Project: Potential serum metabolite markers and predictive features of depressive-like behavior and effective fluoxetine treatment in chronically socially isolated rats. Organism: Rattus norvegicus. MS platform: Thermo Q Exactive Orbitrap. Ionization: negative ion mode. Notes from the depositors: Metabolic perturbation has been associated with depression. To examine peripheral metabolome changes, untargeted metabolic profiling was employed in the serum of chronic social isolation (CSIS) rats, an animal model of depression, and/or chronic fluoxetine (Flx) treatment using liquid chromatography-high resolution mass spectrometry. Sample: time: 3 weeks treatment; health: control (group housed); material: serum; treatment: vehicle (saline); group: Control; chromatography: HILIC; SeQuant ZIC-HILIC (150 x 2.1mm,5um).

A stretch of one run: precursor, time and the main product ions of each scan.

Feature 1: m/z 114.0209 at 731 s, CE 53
57.9484,129 70.0299,1000 71.0141,336 72.0090,163 114.0210,224

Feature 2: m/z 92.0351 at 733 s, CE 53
55.4346,70 58.1514,74 72.8861,82 76.4274,76 92.0353,1000

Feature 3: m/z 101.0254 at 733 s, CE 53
59.0136,672 71.0140,430 73.0297,1000 91.9742,293

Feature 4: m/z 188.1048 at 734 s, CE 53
145.0995,1000 150.1729,25 188.1048,45

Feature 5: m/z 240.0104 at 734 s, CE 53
52.9986,598 55.9035,611 66.9720,686 67.0293,591 83.0185,733 104.0366,1000 139.9971,728 222.0234,777

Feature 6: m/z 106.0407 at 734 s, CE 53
69.0499,314 74.0248,315 76.0292,1000 106.0410,718

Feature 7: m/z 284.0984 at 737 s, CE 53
55.7625,182 71.5878,200 74.0249,292 84.4106,202 97.4806,241 104.0365,1000 171.5087,225 262.4528,253

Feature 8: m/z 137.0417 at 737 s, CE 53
53.0092,89 63.0189,92 70.9787,84 74.0241,203 92.0482,1000 93.0354,531 119.0182,173 137.0420,378

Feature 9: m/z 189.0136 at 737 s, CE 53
61.9883,1000 79.0375,43 94.9219,48 104.0363,63 136.8659,45 146.1029,49 148.8563,47

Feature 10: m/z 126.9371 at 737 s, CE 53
66.7373,621 82.9466,1000 84.6146,700 111.8600,781

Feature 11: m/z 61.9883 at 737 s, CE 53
61.9883,1000

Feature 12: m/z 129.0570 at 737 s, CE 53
59.0188,808 97.8368,1000 105.8164,869 112.7033,882 129.0575,799
